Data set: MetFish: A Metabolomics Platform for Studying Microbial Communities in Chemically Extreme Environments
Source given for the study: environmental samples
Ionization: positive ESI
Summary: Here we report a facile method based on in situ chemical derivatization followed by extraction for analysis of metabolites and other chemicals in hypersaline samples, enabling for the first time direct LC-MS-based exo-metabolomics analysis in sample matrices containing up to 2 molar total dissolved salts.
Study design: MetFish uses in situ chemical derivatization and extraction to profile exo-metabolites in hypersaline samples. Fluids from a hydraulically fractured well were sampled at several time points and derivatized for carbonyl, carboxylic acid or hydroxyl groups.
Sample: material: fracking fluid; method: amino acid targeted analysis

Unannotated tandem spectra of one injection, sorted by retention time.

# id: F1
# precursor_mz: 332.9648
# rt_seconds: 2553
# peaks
91.0548:10
165.9783:6
166.9861:100
167.9890:3
171.1001:3
185.1155:3
213.1473:2
240.2687:8
332.9647:76
END

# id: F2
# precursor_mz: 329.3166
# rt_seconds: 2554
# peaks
71.0861:3
79.8993:2
98.9848:69
131.8788:2
174.9925:4
176.9888:2
268.2637:100
269.2666:12
END

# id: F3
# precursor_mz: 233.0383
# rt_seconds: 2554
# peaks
173.0816:10
217.1076:39
233.0382:100
END

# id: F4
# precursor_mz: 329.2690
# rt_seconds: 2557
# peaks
57.0706:4
95.0859:4
98.9848:90
174.9912:7
268.2639:100
269.2674:5
END

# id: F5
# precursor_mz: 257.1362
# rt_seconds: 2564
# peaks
57.0707:17
58.0659:4
85.1016:5
142.1231:6
257.1360:100
END

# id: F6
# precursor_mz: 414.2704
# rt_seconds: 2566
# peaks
59.9911:18
95.0861:2
116.0533:100
172.1157:95
301.1412:3
405.8214:2
END

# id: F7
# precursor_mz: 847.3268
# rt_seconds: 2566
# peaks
128.1437:39
156.1387:45
172.1158:100
173.1190:4
208.0753:9
286.0360:11
352.1065:48
395.1609:16
455.1281:27
471.1055:20
472.1079:2
END

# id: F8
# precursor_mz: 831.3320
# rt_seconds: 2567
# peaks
116.0533:32
140.1439:13
172.1157:92
173.1192:2
234.0375:5
285.0279:7
382.0612:8
439.1337:100
440.1346:14
END

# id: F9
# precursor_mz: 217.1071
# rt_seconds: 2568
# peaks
69.0706:4
83.0498:2
83.0862:1
89.0604:5
101.0600:3
111.0445:14
111.1172:4
129.0550:5
155.0705:29
156.0737:1
173.0812:37
174.0846:2
199.0968:5
217.1057:100
END

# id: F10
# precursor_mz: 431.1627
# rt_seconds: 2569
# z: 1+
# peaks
57.0707:12
59.9910:7
72.9399:5
75.0001:6
91.1157:6
92.9539:6
98.9848:100
109.1283:5
116.0531:23
172.1160:12
262.9725:5
311.2946:21
312.2976:7
361.0259:6
END

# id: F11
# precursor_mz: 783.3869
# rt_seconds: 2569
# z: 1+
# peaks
57.0707:35
59.9911:11
116.0533:63
156.1385:13
171.1044:3
172.1157:100
173.1186:5
202.0689:21
203.0755:3
204.0879:18
235.0492:8
391.1878:43
392.1913:4
END

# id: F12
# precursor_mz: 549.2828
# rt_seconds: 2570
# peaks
77.8704:3
116.0535:46
172.1158:98
173.1191:5
228.0796:4
300.1424:6
311.1751:3
415.1894:100
416.1919:13
464.6750:3
END

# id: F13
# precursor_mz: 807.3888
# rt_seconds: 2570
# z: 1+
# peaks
57.0707:19
59.9911:13
116.0533:76
117.0567:2
172.1157:100
173.1193:5
204.0878:2
210.0929:2
243.0726:4
300.1429:4
415.1887:49
416.1914:6
END

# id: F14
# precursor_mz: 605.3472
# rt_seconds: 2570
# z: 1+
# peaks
57.0708:15
59.9910:9
116.0534:81
172.1159:100
173.1184:5
213.1458:20
400.1277:4
415.1878:41
416.1947:6
567.2374:5
END

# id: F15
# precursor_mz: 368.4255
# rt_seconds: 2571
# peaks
57.0707:1
71.0859:1
81.0705:2
93.9701:1
95.0861:2
109.1013:1
135.1175:1
188.0530:2
202.0690:34
203.0766:24
321.0545:1
324.3253:2
345.0414:1
368.4259:100
END

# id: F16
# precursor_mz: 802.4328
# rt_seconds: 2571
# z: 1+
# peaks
57.0707:17
59.9911:7
116.0534:51
156.1386:3
172.1157:100
173.1196:5
204.0879:21
END

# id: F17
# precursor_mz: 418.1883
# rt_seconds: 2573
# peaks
59.9911:20
61.9868:10
116.0534:100
117.0572:15
118.0491:51
119.0526:5
149.0237:5
172.1158:87
173.1192:28
174.1113:38
175.1152:8
210.0932:3
245.0681:4
418.1876:13
END

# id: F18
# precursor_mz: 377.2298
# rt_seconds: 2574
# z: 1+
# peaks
57.0708:100
58.0740:2
83.9109:2
96.9825:3
100.0764:4
156.1385:31
188.0531:4
209.1279:3
292.2025:2
302.1873:9
303.1893:3
END

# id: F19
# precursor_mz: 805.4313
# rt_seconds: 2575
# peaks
116.0533:42
117.0562:3
118.0487:3
172.1158:100
173.1195:20
174.1116:15
204.0876:12
206.0839:2
415.1880:11
END

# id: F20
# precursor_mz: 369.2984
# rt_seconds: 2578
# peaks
87.0151:2
202.0688:40
203.0765:31
217.9952:3
264.2722:2
285.0108:2
369.2985:100
END

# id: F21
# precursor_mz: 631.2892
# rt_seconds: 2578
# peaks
116.0534:49
172.1158:100
236.2566:5
243.0728:6
307.7357:6
347.9057:5
415.1884:100
416.1898:9
END

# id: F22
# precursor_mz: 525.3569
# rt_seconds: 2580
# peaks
130.1595:100
131.1629:25
172.1160:3
173.1179:3
478.2746:3
END

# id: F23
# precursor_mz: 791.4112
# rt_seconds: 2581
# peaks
116.0531:3
172.1162:10
398.2421:100
399.2110:18
399.2476:18
415.1897:6
END

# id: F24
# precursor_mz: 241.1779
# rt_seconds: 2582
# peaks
57.0707:5
59.0497:5
83.0862:7
97.1020:5
103.0754:6
109.9314:4
111.1168:4
143.1357:4
224.8901:5
241.1780:100
END

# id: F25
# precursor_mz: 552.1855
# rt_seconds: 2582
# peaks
95.0862:6
101.1176:5
109.1018:5
116.0532:31
118.0495:6
172.1158:100
173.1203:5
174.1115:6
236.0599:97
264.2709:5
314.1093:8
417.1860:11
473.3201:7
END

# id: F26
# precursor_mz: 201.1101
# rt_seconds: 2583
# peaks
109.1020:3
161.0124:3
201.1104:100
END

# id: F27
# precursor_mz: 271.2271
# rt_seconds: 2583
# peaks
169.8514:22
240.2329:100
269.0101:25
END

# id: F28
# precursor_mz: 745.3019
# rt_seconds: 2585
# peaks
116.0535:42
172.1156:44
236.0612:7
241.1356:5
256.1589:14
300.7190:6
320.1228:100
321.1244:7
324.7063:6
361.8475:6
END

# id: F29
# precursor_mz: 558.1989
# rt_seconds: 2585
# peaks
116.0534:33
172.1157:100
173.1194:4
236.0370:4
236.0600:100
237.0624:4
320.1223:11
END

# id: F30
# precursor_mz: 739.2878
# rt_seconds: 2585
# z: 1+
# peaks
52.0353:2
57.0707:43
59.9911:19
116.0534:64
172.1158:36
235.1236:29
250.1466:24
314.1087:100
315.1122:9
345.3944:2
363.9613:3
500.3963:2
604.2618:3
737.6863:3
END

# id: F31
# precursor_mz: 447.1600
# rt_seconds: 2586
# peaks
73.0475:7
91.0581:21
116.0533:6
149.0240:8
167.0556:13
210.0924:6
223.0642:99
224.0638:12
225.0434:100
226.0438:10
227.0226:12
243.0726:37
359.0291:59
360.0290:15
END

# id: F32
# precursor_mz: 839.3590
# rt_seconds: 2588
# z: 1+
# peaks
59.9910:10
116.0533:51
150.1257:13
152.0682:3
172.1157:74
173.1190:4
194.1171:3
210.0926:13
236.0593:5
243.0726:100
244.0764:9
415.1875:31
431.1821:4
447.1606:3
END

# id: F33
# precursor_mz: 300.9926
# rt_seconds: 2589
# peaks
71.0860:3
72.9029:2
130.1596:10
135.9983:3
165.9785:4
240.2323:87
241.2357:5
285.8931:2
292.0555:3
300.9927:100
END

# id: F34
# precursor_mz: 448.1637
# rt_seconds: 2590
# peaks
91.0582:8
116.0532:34
149.0234:9
150.1261:8
172.1161:20
210.0922:23
223.0634:26
224.0643:13
225.0426:23
226.0436:20
243.0723:100
244.0753:35
359.0291:7
369.2958:11
END

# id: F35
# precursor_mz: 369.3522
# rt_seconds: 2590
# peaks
57.0708:4
71.0861:3
81.0707:3
85.1015:2
95.0861:4
109.1014:5
135.1172:3
188.0532:5
202.0688:100
203.0765:70
204.0807:3
301.0121:2
321.0516:11
369.3484:4
END

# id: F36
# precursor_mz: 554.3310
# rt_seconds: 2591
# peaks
116.0531:7
130.1595:100
131.1626:3
172.1158:21
173.1189:2
174.1113:6
223.0636:6
236.0596:20
237.0633:6
238.0559:19
314.1086:2
355.0692:9
END

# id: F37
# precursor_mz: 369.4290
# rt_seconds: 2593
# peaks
57.0707:3
62.9205:4
67.0550:4
69.0708:2
71.0861:3
81.0708:2
109.1014:3
147.1168:3
188.0536:12
202.0689:100
203.0766:67
204.0809:6
321.0521:5
369.4288:47
END

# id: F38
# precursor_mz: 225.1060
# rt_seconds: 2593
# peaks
57.0710:2
73.0656:15
95.0854:2
167.9942:3
225.1062:100
END

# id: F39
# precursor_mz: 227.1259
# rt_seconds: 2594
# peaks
57.0706:2
69.0707:3
71.0863:4
83.0862:4
90.9770:2
97.1012:2
141.0912:2
204.1287:3
227.1257:100
END

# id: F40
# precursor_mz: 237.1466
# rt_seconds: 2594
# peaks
57.0708:62
58.0741:5
59.9911:20
116.0533:100
117.0572:26
118.0492:18
135.1174:4
137.1321:4
172.1156:76
173.1196:51
174.1120:17
219.0538:5
219.2111:5
237.1469:22
END

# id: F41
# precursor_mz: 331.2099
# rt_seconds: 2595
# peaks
98.9850:13
108.0449:2
127.9317:2
166.9860:10
204.0883:2
269.2665:4
331.2095:100
END

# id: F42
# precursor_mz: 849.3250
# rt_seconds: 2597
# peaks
128.1439:42
156.1386:36
172.1157:100
173.1191:10
174.1112:4
288.0355:5
352.1070:15
353.1108:5
354.1049:25
397.1604:11
455.1287:5
457.1284:14
471.1040:4
473.1040:13
END

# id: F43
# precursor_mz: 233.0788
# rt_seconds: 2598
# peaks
57.0703:7
155.0706:14
173.0808:49
205.0757:11
217.1078:100
233.0770:61
END

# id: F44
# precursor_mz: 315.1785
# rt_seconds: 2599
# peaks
57.0708:13
60.0451:4
71.0861:4
81.0706:4
111.1175:4
164.0111:3
213.2041:3
315.1784:100
END

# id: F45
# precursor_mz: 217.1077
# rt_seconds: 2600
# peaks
69.0706:3
83.0863:1
89.0604:4
101.0601:1
111.0445:12
111.1171:3
129.0550:4
142.9958:1
155.0706:20
156.0737:1
173.0812:23
174.0844:2
199.0969:3
217.1054:100
END

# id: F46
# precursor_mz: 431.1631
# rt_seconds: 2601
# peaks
73.0473:10
91.0580:47
98.9848:100
167.0556:11
208.9534:8
210.0922:23
210.9504:8
243.0723:27
244.0796:18
311.2941:26
360.0288:10
361.0267:71
362.0266:24
367.2400:12
END

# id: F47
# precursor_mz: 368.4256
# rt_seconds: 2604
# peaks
71.0862:1
81.0705:1
85.1020:1
95.0863:2
101.0605:1
109.1015:2
147.1170:2
161.1325:2
188.0535:3
202.0689:43
203.0769:29
321.0530:2
350.3244:1
368.4260:100
END

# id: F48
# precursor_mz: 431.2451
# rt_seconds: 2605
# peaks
73.0473:9
90.0924:6
91.0581:42
98.9849:100
167.0560:9
208.9535:9
210.0920:7
243.0720:24
244.0789:8
311.2952:25
342.3765:6
359.0288:9
361.0261:54
431.2504:23
END

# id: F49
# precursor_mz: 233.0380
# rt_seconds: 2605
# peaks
103.8635:4
109.8495:4
155.0695:6
173.0815:29
217.1080:49
233.0385:100
END

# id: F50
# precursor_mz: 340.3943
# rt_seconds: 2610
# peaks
95.0863:5
322.0297:4
340.3940:100
END

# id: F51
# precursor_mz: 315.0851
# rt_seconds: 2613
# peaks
57.0708:100
60.0451:96
71.0861:69
83.0861:64
95.0857:82
123.1170:61
146.0645:43
153.9431:48
235.1235:68
236.1261:50
END

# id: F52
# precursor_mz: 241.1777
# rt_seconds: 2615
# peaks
57.0707:5
95.0859:4
103.0764:3
115.9711:4
241.1777:100
END

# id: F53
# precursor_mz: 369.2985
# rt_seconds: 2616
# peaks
57.0707:5
63.0948:3
67.0551:3
95.0861:5
109.1015:4
147.1174:8
161.1321:3
188.0529:10
202.0316:3
202.0690:100
203.0765:70
204.0819:3
321.0514:9
369.2986:48
END

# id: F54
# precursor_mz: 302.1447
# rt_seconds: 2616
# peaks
57.0706:4
88.0225:2
130.1593:5
145.9459:2
164.1611:2
195.0803:2
240.2327:100
241.2362:25
302.1435:8
END

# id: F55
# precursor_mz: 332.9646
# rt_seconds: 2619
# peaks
58.0658:4
88.8941:3
91.0549:14
106.9289:3
130.8730:3
166.9862:100
167.9893:6
171.0992:6
178.7914:3
185.1159:5
240.2690:14
241.2702:4
275.1157:3
332.9648:88
END

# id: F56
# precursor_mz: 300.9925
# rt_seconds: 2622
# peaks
165.9787:9
240.2326:80
241.2358:6
300.9928:100
END

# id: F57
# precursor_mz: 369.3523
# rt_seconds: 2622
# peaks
82.8958:4
109.1020:6
167.0891:5
175.1479:5
188.0524:5
202.0688:100
203.0764:77
235.8780:4
321.0516:6
369.3520:9
END

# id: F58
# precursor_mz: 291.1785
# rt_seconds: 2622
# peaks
71.0864:7
121.0290:10
157.0840:100
236.0010:28
254.0609:6
END

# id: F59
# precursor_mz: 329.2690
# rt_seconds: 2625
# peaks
65.0070:4
71.0859:4
79.0698:4
95.0861:5
98.9849:97
174.9924:16
176.9892:5
268.2641:100
269.2672:7
306.8320:4
END

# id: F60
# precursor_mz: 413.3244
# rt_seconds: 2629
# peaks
57.9076:4
81.0706:5
124.0240:4
269.7717:4
301.1421:17
346.8770:4
413.3241:100
END

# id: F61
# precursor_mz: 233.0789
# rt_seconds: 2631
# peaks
55.9877:3
67.8900:3
111.0446:4
137.9807:2
155.0704:3
173.0815:11
189.9910:100
205.0758:2
217.1077:24
219.0175:10
233.0784:12
END

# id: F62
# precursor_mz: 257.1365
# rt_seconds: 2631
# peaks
51.0007:5
57.0707:12
71.0864:6
81.0704:8
85.1015:6
90.1182:6
257.1365:100
END

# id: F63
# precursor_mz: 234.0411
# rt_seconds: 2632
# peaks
111.0445:3
155.0704:4
173.0811:10
189.9910:100
190.9943:8
217.1076:20
219.0176:8
234.0410:53
END

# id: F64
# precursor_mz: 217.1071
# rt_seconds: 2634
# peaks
55.0549:1
69.0708:3
83.0863:1
89.0604:6
101.0603:3
111.0446:15
111.1174:5
129.0550:7
155.0707:26
156.0744:1
173.0812:34
174.0845:2
199.0970:3
217.1057:100
END

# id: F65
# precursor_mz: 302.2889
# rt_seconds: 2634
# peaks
87.0325:3
88.0224:3
132.9476:3
164.0430:3
240.2323:100
241.2362:44
END

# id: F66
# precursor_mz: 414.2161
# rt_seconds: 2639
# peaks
83.0856:14
101.0603:15
140.0683:11
172.1157:22
189.9159:11
257.1929:10
272.8802:11
301.1419:21
414.2185:100
END

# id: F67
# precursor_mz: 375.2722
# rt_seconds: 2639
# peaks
52.4580:20
54.0442:21
55.2209:25
62.7000:56
81.4164:23
87.0520:23
121.7576:20
131.4770:21
213.1469:100
END

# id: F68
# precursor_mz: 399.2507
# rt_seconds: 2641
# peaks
57.0708:5
71.0862:2
101.0603:5
101.0965:2
111.0444:3
129.0548:4
189.9909:100
199.0735:3
219.0179:5
234.0409:56
296.2953:5
311.2953:3
399.2455:34
END

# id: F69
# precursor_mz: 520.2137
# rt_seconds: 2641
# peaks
73.0543:3
81.0705:4
89.0426:15
109.1019:3
116.0532:15
128.1431:4
157.0839:6
172.1155:16
204.0880:100
246.0356:4
311.0627:5
416.9622:3
474.2936:3
483.6554:4
END

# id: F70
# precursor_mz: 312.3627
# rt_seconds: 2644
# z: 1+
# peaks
53.9925:1
57.0706:3
71.0862:2
83.0864:2
91.0548:2
162.0961:1
203.0768:2
203.0938:2
207.0997:1
268.2638:3
312.3628:100
END

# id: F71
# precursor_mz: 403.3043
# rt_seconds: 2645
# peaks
89.0603:2
189.9909:100
190.9941:22
191.9863:94
192.9897:8
213.1463:25
219.0174:3
221.0133:7
234.0411:54
235.0433:13
236.0359:49
237.0403:7
END

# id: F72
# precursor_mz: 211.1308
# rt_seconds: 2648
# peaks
105.0338:8
119.0847:5
149.0600:34
211.1305:100
END

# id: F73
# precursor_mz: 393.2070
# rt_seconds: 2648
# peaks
57.0707:15
59.9909:5
71.0862:5
116.0534:23
149.0238:15
150.0267:9
172.1157:17
204.0872:7
229.0020:7
230.0011:7
230.9992:6
376.2602:100
377.2631:14
393.2102:11
END

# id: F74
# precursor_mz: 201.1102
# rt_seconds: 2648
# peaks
50.9078:2
51.9521:2
95.0861:3
95.0948:2
101.0598:3
109.1017:3
151.0754:3
161.0132:3
201.1102:100
END

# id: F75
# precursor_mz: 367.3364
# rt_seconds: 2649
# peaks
62.9695:24
69.0708:17
202.0694:28
229.0511:14
349.3223:61
367.3324:100
END

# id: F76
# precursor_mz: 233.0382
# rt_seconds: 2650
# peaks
62.9756:4
62.9787:5
68.9717:3
173.0802:4
189.9910:100
217.1071:17
219.0170:4
233.0388:65
END

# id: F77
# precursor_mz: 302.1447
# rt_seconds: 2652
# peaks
52.9215:2
85.0893:3
88.0221:3
97.9821:2
169.9629:2
240.2326:100
241.2358:20
302.1446:3
END

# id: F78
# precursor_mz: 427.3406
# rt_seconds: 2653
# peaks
66.0616:4
71.0863:5
81.0704:4
95.0861:5
98.9850:4
129.0551:4
130.1476:4
324.3270:8
325.7452:4
427.3422:100
END

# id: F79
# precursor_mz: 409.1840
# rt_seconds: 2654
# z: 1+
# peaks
55.0551:5
57.0707:61
59.9909:22
95.0858:4
116.0533:100
130.1591:3
172.1158:63
203.0768:5
204.0876:22
385.1873:3
395.8943:3
END

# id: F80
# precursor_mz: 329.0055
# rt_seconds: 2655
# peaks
57.0706:6
85.1015:4
98.9848:100
170.9789:4
174.9926:7
176.9897:5
188.7727:4
196.8662:3
268.2636:88
269.2647:4
END

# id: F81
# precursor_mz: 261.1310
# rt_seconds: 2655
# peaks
62.9972:5
63.0000:3
68.0264:3
162.0078:4
238.7976:4
261.1315:100
END

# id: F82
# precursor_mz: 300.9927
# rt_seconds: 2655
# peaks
165.9783:4
240.2085:4
240.2326:100
240.2568:4
241.2360:4
300.9928:91
END

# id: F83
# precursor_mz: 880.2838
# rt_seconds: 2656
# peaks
128.1439:10
172.1159:63
173.1188:5
286.0364:13
288.0342:8
471.1063:100
472.1096:32
473.1042:47
END

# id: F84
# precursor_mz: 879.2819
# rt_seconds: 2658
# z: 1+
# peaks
116.0533:50
128.1435:9
172.1157:100
173.1190:5
286.0356:21
471.1057:97
472.1070:15
END

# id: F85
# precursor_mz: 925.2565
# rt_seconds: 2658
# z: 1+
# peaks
116.0534:55
128.1439:19
172.1158:100
173.1199:9
174.1118:2
313.9994:3
332.0106:3
517.0807:6
END

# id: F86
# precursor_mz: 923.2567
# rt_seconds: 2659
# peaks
128.1438:16
172.1157:100
173.1180:5
311.9999:7
330.0114:9
515.0825:22
END

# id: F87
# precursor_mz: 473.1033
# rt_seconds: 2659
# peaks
66.8848:3
78.8737:2
96.9883:2
116.0534:49
117.0570:3
118.0492:3
128.1436:9
172.1157:100
173.1187:5
174.1115:9
288.0341:11
318.3842:3
430.2695:3
473.1054:47
END

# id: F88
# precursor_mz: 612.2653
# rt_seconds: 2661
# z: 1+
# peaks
55.0551:2
57.0708:46
59.9911:25
89.0425:3
116.0534:100
117.0568:2
172.1158:71
173.1188:3
204.0882:12
236.0609:12
END

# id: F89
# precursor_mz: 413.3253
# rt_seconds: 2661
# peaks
85.0508:7
114.9592:5
116.0532:13
118.0495:12
128.0964:5
172.1157:10
189.0161:7
270.1642:6
299.3684:6
301.1423:29
413.3236:100
END

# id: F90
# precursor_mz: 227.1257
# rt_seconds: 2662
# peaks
83.0863:5
121.1012:4
134.9820:4
181.0108:4
208.1602:4
222.8371:4
227.1257:100
END

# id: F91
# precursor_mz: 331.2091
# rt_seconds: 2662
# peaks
68.3998:4
78.9946:3
98.9848:19
118.7234:4
269.3853:3
331.2094:100
END
